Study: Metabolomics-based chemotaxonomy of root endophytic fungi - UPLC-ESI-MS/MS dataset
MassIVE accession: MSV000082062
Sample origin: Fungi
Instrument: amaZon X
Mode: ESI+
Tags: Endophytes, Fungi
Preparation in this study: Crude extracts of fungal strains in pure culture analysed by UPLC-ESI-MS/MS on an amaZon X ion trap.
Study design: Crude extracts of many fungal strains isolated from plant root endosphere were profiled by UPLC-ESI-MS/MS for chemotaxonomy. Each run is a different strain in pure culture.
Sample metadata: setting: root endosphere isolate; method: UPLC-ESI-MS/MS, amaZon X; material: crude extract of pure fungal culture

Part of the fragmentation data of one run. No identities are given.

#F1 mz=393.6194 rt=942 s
moz <- c(134.060, 173.159, 199.083, 211.126, 212.121, 213.156, 249.037, 251.140, 253.194, 267.175, 268.150, 269.188, 291.112, 297.162, 309.152, 322.320, 323.156, 335.250, 336.181, 348.133, 375.289, 376.188)
rel_int <- c(109, 44, 81, 106, 41, 46, 45, 104, 47, 181, 1000, 412, 49, 50, 78, 33, 39, 175, 34, 30, 81, 45)

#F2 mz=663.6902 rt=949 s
moz <- c(490.398, 495.234, 496.251, 497.242, 543.378, 549.227, 551.281, 552.266, 553.247, 607.322, 608.352, 617.370, 647.312)
rel_int <- c(20, 311, 118, 37, 50, 38, 881, 320, 51, 1000, 240, 29, 30)

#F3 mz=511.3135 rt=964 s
moz <- c(177.114, 256.133, 283.149, 327.083, 343.788, 368.287, 395.145, 411.959, 421.117, 443.152, 449.383, 451.320, 453.226, 465.341, 466.372, 467.297, 491.449, 492.332, 493.203, 493.433, 495.276, 496.082)
rel_int <- c(243, 249, 812, 481, 226, 155, 254, 159, 158, 238, 214, 178, 168, 554, 228, 368, 176, 396, 369, 183, 1000, 157)

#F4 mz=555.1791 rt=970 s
moz <- c(176.961, 283.165, 311.316, 313.133, 327.108, 371.188, 401.691, 461.327, 471.236, 497.298, 507.226, 509.186, 511.200, 512.247, 519.409, 520.359, 521.466, 535.519, 536.343, 537.238, 538.398, 539.334)
rel_int <- c(130, 250, 147, 796, 258, 664, 155, 166, 274, 196, 156, 132, 228, 175, 1000, 250, 169, 164, 155, 376, 251, 343)

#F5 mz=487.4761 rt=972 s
moz <- c(257.142, 261.108, 263.124, 264.054, 305.095, 348.964, 401.104, 425.330, 427.223, 429.262, 430.314, 440.783, 441.270, 442.199, 443.268, 450.390, 458.212, 467.360, 468.326, 469.267, 471.305, 485.402)
rel_int <- c(199, 232, 240, 426, 1000, 183, 274, 207, 269, 701, 272, 205, 284, 201, 390, 264, 181, 225, 300, 378, 862, 586)

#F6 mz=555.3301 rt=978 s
moz <- c(270.162, 297.303, 313.177, 327.109, 352.834, 371.169, 387.261, 471.455, 472.264, 493.336, 494.227, 495.229, 508.255, 509.324, 511.275, 519.426, 520.353, 536.549, 537.348, 538.205, 539.311, 553.318)
rel_int <- c(229, 240, 923, 431, 220, 992, 275, 481, 270, 346, 354, 327, 346, 600, 627, 1000, 450, 240, 646, 475, 567, 448)

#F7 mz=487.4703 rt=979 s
moz <- c(190.128, 264.121, 295.108, 305.109, 315.114, 337.258, 352.662, 371.275, 399.240, 404.358, 420.686, 426.288, 427.099, 427.350, 429.308, 430.221, 441.207, 468.048, 468.256, 469.252, 471.267, 485.311)
rel_int <- c(183, 433, 204, 986, 383, 155, 190, 221, 192, 173, 248, 215, 165, 199, 1000, 311, 518, 213, 275, 386, 318, 787)

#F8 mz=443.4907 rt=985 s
moz <- c(188.175, 243.094, 261.025, 275.753, 306.900, 308.828, 311.225, 356.987, 358.180, 367.366, 382.102, 383.205, 385.223, 386.250, 399.194, 400.227, 409.076, 424.262, 425.338, 426.216, 428.181, 441.244)
rel_int <- c(304, 235, 1000, 551, 349, 293, 565, 236, 266, 233, 256, 407, 816, 336, 233, 287, 298, 563, 812, 525, 396, 393)

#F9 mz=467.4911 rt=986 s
moz <- c(135.157, 149.184, 177.136, 239.043, 283.101, 311.104, 317.104, 335.114, 350.237, 355.044, 368.390, 385.284, 413.131, 421.350, 422.298, 423.255, 431.272, 440.225, 448.382, 449.223, 450.250, 451.295)
rel_int <- c(181, 214, 167, 464, 525, 248, 220, 265, 190, 410, 177, 220, 172, 1000, 314, 316, 234, 204, 232, 581, 254, 906)

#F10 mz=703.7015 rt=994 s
moz <- c(242.951, 259.129, 263.111, 285.100, 364.167, 419.170, 420.100, 447.386, 503.251, 541.241, 566.590, 569.348, 570.378, 571.334, 573.335, 635.437, 683.471, 684.049, 684.280, 685.371, 699.390, 701.419)
rel_int <- c(42, 35, 122, 37, 32, 557, 127, 33, 33, 63, 34, 1000, 238, 34, 29, 31, 59, 49, 59, 73, 40, 30)

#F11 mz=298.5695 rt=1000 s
moz <- c(172.133, 213.053, 251.114, 256.147, 264.115, 268.268, 270.287, 279.084, 282.302)
rel_int <- c(642, 183, 155, 465, 175, 1000, 213, 467, 192)

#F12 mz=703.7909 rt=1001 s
moz <- c(263.038, 313.835, 419.135, 420.234, 475.678, 503.262, 532.803, 536.794, 555.147, 565.628, 569.329, 570.333, 611.741, 616.805, 633.628, 635.360, 641.221, 645.473, 657.077, 679.397, 685.214, 701.324)
rel_int <- c(189, 86, 518, 94, 92, 119, 96, 129, 85, 89, 1000, 109, 96, 105, 101, 87, 93, 126, 104, 89, 117, 86)

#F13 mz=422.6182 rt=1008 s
moz <- c(134.100, 148.133, 162.128, 194.991, 296.243, 321.068, 322.230, 323.242, 336.271, 337.234, 338.211, 350.262, 351.295, 364.294, 377.215, 378.277, 407.159)
rel_int <- c(208, 123, 38, 26, 24, 30, 71, 38, 1000, 325, 37, 100, 64, 21, 47, 27, 27)

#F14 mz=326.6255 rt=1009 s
moz <- c(158.983, 184.120, 186.179, 187.176, 194.977, 214.866, 267.022, 271.273, 281.049, 281.212, 284.773)
rel_int <- c(57, 35, 1000, 115, 29, 22, 22, 21, 22, 23, 23)

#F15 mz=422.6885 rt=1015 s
moz <- c(134.104, 147.058, 148.067, 296.320, 321.102, 322.199, 323.246, 336.270, 337.230, 338.197, 350.262, 351.353, 352.289, 364.229, 365.331, 377.328)
rel_int <- c(117, 22, 117, 43, 29, 74, 31, 1000, 320, 52, 101, 68, 21, 30, 22, 59)

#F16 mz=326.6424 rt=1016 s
moz <- c(158.905, 184.202, 186.199, 187.239)
rel_int <- c(26, 33, 1000, 103)

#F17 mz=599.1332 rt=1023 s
moz <- c(176.953, 301.160, 302.110, 414.935, 415.219, 429.226, 429.818, 430.807, 443.152, 453.429, 468.133, 485.199, 531.704, 551.834, 555.264, 565.424, 580.415, 581.360, 582.392, 583.340, 596.973, 597.358)
rel_int <- c(160, 125, 146, 171, 347, 213, 145, 275, 132, 149, 161, 154, 173, 152, 346, 408, 185, 545, 190, 311, 1000, 173)

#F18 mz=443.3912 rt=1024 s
moz <- c(203.018, 261.076, 292.084, 306.782, 311.251, 357.090, 359.039, 363.394, 367.341, 373.126, 375.095, 383.254, 385.249, 387.251, 397.134, 399.124, 423.305, 424.275, 425.150, 425.339, 426.372, 427.232)
rel_int <- c(376, 928, 232, 305, 203, 347, 333, 283, 271, 219, 377, 224, 1000, 356, 293, 356, 281, 340, 199, 213, 341, 297)

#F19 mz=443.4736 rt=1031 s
moz <- c(133.102, 260.198, 261.087, 271.084, 271.268, 275.066, 306.821, 311.187, 315.128, 344.195, 357.114, 363.155, 383.242, 385.305, 397.180, 399.183, 407.113, 416.102, 424.287, 425.326, 427.236, 441.368)
rel_int <- c(220, 228, 759, 287, 244, 411, 272, 442, 324, 468, 1000, 264, 251, 988, 273, 299, 372, 292, 294, 330, 361, 366)

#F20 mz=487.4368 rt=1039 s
moz <- c(198.057, 264.156, 273.098, 305.097, 315.138, 316.140, 319.076, 367.290, 375.239, 377.085, 381.116, 427.273, 429.340, 430.295, 437.412, 441.306, 442.272, 467.329, 468.262, 471.275, 485.209, 485.398)
rel_int <- c(239, 503, 256, 784, 505, 226, 418, 438, 336, 228, 229, 397, 1000, 248, 209, 335, 210, 378, 486, 914, 460, 421)

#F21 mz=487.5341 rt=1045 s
moz <- c(229.115, 261.164, 264.118, 304.995, 305.171, 315.077, 317.847, 318.957, 352.866, 359.096, 367.451, 403.781, 412.313, 419.865, 429.419, 431.244, 441.219, 468.290, 469.375, 471.283, 472.210, 485.303)
rel_int <- c(416, 426, 716, 831, 684, 1000, 337, 319, 417, 459, 408, 355, 348, 427, 729, 357, 682, 456, 884, 760, 639, 443)

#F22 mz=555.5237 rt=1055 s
moz <- c(177.093, 257.156, 311.266, 327.168, 328.240, 371.191, 418.673, 420.891, 468.661, 470.897, 487.146, 487.658, 488.974, 508.487, 509.186, 510.274, 511.256, 512.158, 521.425, 536.522, 537.432, 539.302)
rel_int <- c(202, 198, 207, 596, 168, 1000, 148, 138, 181, 161, 174, 160, 296, 171, 269, 142, 362, 210, 175, 272, 637, 583)

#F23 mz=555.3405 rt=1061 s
moz <- c(222.110, 283.127, 326.967, 352.992, 367.243, 371.207, 451.429, 464.960, 487.133, 487.478, 508.496, 509.612, 511.289, 512.284, 513.272, 513.993, 514.283, 521.349, 535.312, 536.578, 537.467, 539.271)
rel_int <- c(350, 265, 248, 242, 149, 448, 146, 172, 152, 166, 164, 144, 415, 191, 1000, 159, 315, 343, 217, 626, 324, 595)

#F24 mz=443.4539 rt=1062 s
moz <- c(196.084, 247.078, 261.155, 278.918, 290.113, 306.782, 311.249, 317.080, 357.198, 382.135, 385.189, 397.118, 398.251, 398.894, 401.272, 420.512, 423.320, 424.352, 425.157, 425.403, 426.276, 427.259)
rel_int <- c(316, 345, 1000, 519, 327, 488, 895, 454, 607, 401, 427, 359, 975, 327, 457, 335, 595, 542, 625, 538, 394, 457)

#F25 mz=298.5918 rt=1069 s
moz <- c(139.892, 185.035, 188.772, 199.021, 209.048, 213.272, 236.022, 254.183, 255.956, 268.241, 273.782, 276.949, 278.866, 281.178, 282.180, 287.954)
rel_int <- c(156, 1000, 192, 187, 141, 396, 426, 277, 46, 585, 371, 38, 613, 140, 231, 261)

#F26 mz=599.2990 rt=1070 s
moz <- c(299.179, 355.303, 371.109, 415.237, 467.107, 468.047, 510.094, 537.153, 551.599, 553.925, 555.170, 556.175, 577.098, 577.985, 579.061, 580.455, 580.642, 581.312, 582.239, 592.518, 597.099, 597.385)
rel_int <- c(307, 296, 654, 1000, 293, 282, 685, 430, 301, 421, 723, 484, 715, 294, 393, 790, 385, 689, 291, 375, 558, 573)

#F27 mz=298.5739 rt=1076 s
moz <- c(139.931, 145.116, 179.084, 184.054, 187.147, 198.209, 209.126, 227.897, 229.209, 239.147, 240.054, 253.073, 255.865, 257.084, 265.147, 266.119, 268.223, 270.057, 271.156, 281.022, 297.022)
rel_int <- c(354, 506, 214, 277, 391, 201, 496, 302, 397, 937, 321, 925, 170, 184, 1000, 421, 952, 330, 157, 165, 225)

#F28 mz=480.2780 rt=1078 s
moz <- c(240.038, 252.041, 296.141, 378.150, 398.248, 399.236, 400.223, 401.230, 408.199, 409.119, 416.212, 417.203, 419.239, 426.273, 427.210, 442.245, 444.206, 445.268, 460.221, 461.209, 462.223, 463.226)
rel_int <- c(40, 43, 27, 41, 97, 42, 25, 36, 50, 24, 76, 37, 32, 162, 49, 35, 445, 148, 62, 54, 1000, 281)

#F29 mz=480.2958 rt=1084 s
moz <- c(240.095, 378.228, 398.213, 399.182, 401.257, 408.263, 416.259, 417.210, 419.244, 426.213, 427.179, 442.212, 443.267, 444.219, 445.239, 460.223, 461.249, 462.226, 463.233)
rel_int <- c(22, 56, 70, 46, 34, 31, 60, 45, 38, 114, 29, 54, 25, 443, 134, 153, 73, 1000, 297)

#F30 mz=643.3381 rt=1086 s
moz <- c(229.178, 363.210, 473.992, 474.303, 494.776, 513.772, 516.224, 517.160, 543.055, 561.796, 596.272, 620.836, 621.365, 622.242, 622.569, 623.203, 623.413, 624.390, 624.836, 625.268, 626.373, 641.431)
rel_int <- c(621, 682, 627, 709, 475, 570, 541, 681, 664, 542, 673, 476, 569, 807, 1000, 618, 729, 788, 850, 562, 938, 652)
